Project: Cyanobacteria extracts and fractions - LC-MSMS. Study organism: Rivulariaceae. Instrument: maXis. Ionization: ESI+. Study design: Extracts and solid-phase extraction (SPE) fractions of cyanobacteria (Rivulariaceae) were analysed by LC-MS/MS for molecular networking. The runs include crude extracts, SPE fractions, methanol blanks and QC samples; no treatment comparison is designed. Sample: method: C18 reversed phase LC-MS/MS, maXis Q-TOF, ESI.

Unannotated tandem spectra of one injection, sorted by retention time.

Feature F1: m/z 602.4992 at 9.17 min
	80.9127 : 0.03
	90.9431 : 0.02
	104.0754 : 0.27
	105.0805 : 0.03
	106.0796 : 0.02
	132.0741 : 0.06
	133.0788 : 0.02
	237.0608 : 0.08
	284.8017 : 0.02
	602.4991 : 1.00

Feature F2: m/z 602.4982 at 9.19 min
	90.9428 : 0.02
	104.0766 : 0.27
	105.0784 : 0.03
	132.0746 : 0.10
	190.8814 : 0.01
	237.0645 : 0.05
	238.0605 : 0.02
	284.7978 : 0.02
	437.1813 : 0.03
	602.4992 : 1.00

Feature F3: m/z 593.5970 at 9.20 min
	260.2163 : 0.02
	309.3142 : 0.21
	310.2979 : 1.00
	311.3026 : 0.22
	312.3132 : 0.02
	327.3260 : 0.23
	328.3257 : 0.06
	338.3322 : 0.02
	593.5967 : 0.08

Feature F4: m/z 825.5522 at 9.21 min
	284.8008 : 0.02
	314.2644 : 0.01
	497.3065 : 0.08
	498.3126 : 0.03
	569.3055 : 0.15
	570.3133 : 0.03
	571.3165 : 0.01
	659.4715 : 0.01
	822.5614 : 0.01
	825.5531 : 1.00

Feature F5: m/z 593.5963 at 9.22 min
	90.9437 : 0.02
	282.2662 : 0.02
	309.3141 : 0.19
	310.2982 : 1.00
	311.3044 : 0.19
	327.3257 : 0.28
	328.3290 : 0.09
	338.3315 : 0.03
	591.3828 : 0.02
	593.6037 : 0.06

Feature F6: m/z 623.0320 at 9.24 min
	237.0611 : 0.10
	393.9620 : 0.18
	413.9678 : 0.12
	415.9668 : 0.15
	455.9827 : 0.20
	475.9897 : 0.18
	477.9854 : 0.39
	540.0046 : 0.86
	558.0168 : 0.35
	623.0308 : 1.00

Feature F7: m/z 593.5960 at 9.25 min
	90.9427 : 0.05
	184.8690 : 0.07
	309.3137 : 0.30
	310.2973 : 1.00
	311.3007 : 0.26
	327.3270 : 0.39
	328.3253 : 0.06
	338.3348 : 0.07
	355.0603 : 0.04
	593.6005 : 0.08

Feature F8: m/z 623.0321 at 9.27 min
	393.9621 : 0.26
	413.9719 : 0.11
	415.9666 : 0.20
	455.9818 : 0.20
	475.9886 : 0.22
	477.9838 : 0.35
	540.0024 : 0.87
	541.0049 : 0.13
	558.0144 : 0.32
	623.0316 : 1.00

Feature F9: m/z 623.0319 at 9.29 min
	331.9412 : 0.16
	393.9635 : 0.17
	413.9696 : 0.15
	415.9657 : 0.12
	455.9846 : 0.16
	475.9894 : 0.16
	477.9854 : 0.34
	540.0036 : 0.85
	558.0133 : 0.27
	623.0318 : 1.00

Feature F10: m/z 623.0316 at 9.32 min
	237.0612 : 0.13
	393.9631 : 0.24
	413.9707 : 0.13
	415.9655 : 0.15
	455.9830 : 0.20
	475.9896 : 0.20
	477.9850 : 0.41
	540.0032 : 0.93
	558.0137 : 0.35
	623.0316 : 1.00

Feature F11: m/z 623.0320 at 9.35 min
	237.0618 : 0.19
	393.9632 : 0.20
	413.9692 : 0.12
	415.9648 : 0.12
	455.9816 : 0.14
	475.9918 : 0.22
	477.9871 : 0.37
	540.0036 : 0.90
	558.0144 : 0.27
	623.0309 : 1.00

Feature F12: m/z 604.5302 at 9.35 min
	95.0531 : 0.10
	104.0756 : 0.28
	145.0760 : 0.12
	257.2105 : 0.28
	274.2385 : 0.31
	275.2253 : 0.10
	294.2651 : 0.38
	568.5066 : 0.15
	569.5120 : 0.10
	602.4984 : 1.00

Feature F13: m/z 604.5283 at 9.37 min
	95.0531 : 0.13
	104.0757 : 0.48
	131.0578 : 0.13
	132.0746 : 0.16
	145.0748 : 0.16
	257.2119 : 0.31
	274.2392 : 0.25
	294.2653 : 0.44
	568.5082 : 0.19
	602.4979 : 1.00

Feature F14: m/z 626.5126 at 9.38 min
	355.0565 : 0.06
	356.0577 : 0.04
	540.0078 : 0.05
	541.0068 : 0.09
	542.0168 : 0.04
	565.4043 : 0.17
	566.4100 : 0.06
	623.0288 : 0.62
	624.0369 : 0.17
	626.5099 : 1.00

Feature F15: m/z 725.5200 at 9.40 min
	243.0646 : 0.02
	285.2247 : 0.03
	313.2582 : 0.02
	469.2728 : 0.16
	470.2766 : 0.04
	497.3065 : 0.07
	661.4802 : 0.06
	685.4429 : 0.04
	686.4424 : 0.03
	725.5201 : 1.00

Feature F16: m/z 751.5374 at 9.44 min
	216.9016 : 0.03
	243.0652 : 0.03
	311.2441 : 0.03
	469.2756 : 0.05
	470.2708 : 0.03
	495.2859 : 0.08
	497.3008 : 0.08
	498.3207 : 0.04
	523.3231 : 0.04
	751.5379 : 1.00

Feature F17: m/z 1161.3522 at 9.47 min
	237.0618 : 0.56
	299.0508 : 0.30
	355.0605 : 1.00
	356.0602 : 0.34
	357.0602 : 0.19
	359.0184 : 0.42
	371.0927 : 0.60
	429.0816 : 0.54
	430.0832 : 0.20
	445.1161 : 0.23

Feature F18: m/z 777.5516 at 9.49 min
	185.0216 : 0.01
	355.0565 : 0.01
	371.0970 : 0.01
	497.3069 : 0.13
	498.3124 : 0.04
	499.3071 : 0.02
	521.3076 : 0.05
	522.3189 : 0.02
	635.4595 : 0.01
	777.5521 : 1.00

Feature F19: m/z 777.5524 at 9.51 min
	313.2608 : 0.03
	355.0598 : 0.02
	429.0842 : 0.01
	475.3216 : 0.01
	497.3054 : 0.14
	498.3076 : 0.04
	499.3106 : 0.01
	521.3043 : 0.07
	522.3142 : 0.02
	777.5511 : 1.00

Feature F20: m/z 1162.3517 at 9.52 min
	237.0621 : 0.60
	299.0492 : 0.34
	355.0607 : 1.00
	356.0603 : 0.28
	359.0192 : 0.34
	371.0907 : 0.50
	372.0903 : 0.20
	429.0832 : 0.44
	430.0806 : 0.19
	445.1148 : 0.25

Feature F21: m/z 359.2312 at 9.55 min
	132.9597 : 0.06
	168.5544 : 0.05
	357.2521 : 0.07
	359.2313 : 1.00

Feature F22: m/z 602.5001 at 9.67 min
	64.9389 : 0.02
	86.0616 : 0.02
	90.9417 : 0.02
	104.0761 : 0.19
	105.0788 : 0.02
	132.0752 : 0.04
	226.9392 : 0.02
	237.0593 : 0.03
	239.0593 : 0.02
	602.4984 : 1.00

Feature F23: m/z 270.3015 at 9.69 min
	97.0688 : 0.07
	102.0964 : 0.06
	118.9423 : 0.06
	128.1164 : 0.06
	186.2007 : 0.39
	226.2364 : 0.30
	270.3012 : 1.00

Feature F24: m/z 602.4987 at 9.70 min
	86.0617 : 0.03
	104.0756 : 0.22
	132.0758 : 0.04
	158.9388 : 0.02
	225.0299 : 0.02
	237.0607 : 0.03
	397.1714 : 0.02
	599.6236 : 0.02
	600.5427 : 0.03
	602.4981 : 1.00

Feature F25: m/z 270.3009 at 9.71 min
	97.0708 : 0.10
	186.2012 : 0.34
	226.2348 : 0.17
	227.2378 : 0.05
	256.2434 : 0.06
	268.2510 : 0.08
	270.2995 : 1.00

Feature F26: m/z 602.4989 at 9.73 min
	82.9072 : 0.02
	104.0758 : 0.25
	131.9737 : 0.02
	132.0766 : 0.05
	200.9306 : 0.02
	237.0582 : 0.02
	252.1210 : 0.02
	535.4321 : 0.03
	602.4980 : 1.00

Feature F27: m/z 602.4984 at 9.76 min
	104.0756 : 0.27
	105.0787 : 0.02
	132.0759 : 0.13
	191.0080 : 0.02
	237.0619 : 0.03
	252.1369 : 0.02
	437.1815 : 0.02
	602.4996 : 1.00

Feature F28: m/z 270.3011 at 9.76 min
	184.1850 : 0.06
	186.1991 : 0.36
	187.2041 : 0.08
	226.2367 : 0.18
	227.2417 : 0.05
	270.3012 : 1.00

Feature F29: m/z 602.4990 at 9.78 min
	104.0759 : 0.25
	105.0812 : 0.03
	132.0727 : 0.08
	134.9740 : 0.02
	599.4726 : 0.03
	602.4982 : 1.00

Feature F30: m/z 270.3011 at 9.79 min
	83.0520 : 0.05
	102.0935 : 0.04
	111.0881 : 0.05
	186.2005 : 0.38
	226.2343 : 0.18
	227.2402 : 0.07
	268.2437 : 0.08
	270.3007 : 1.00
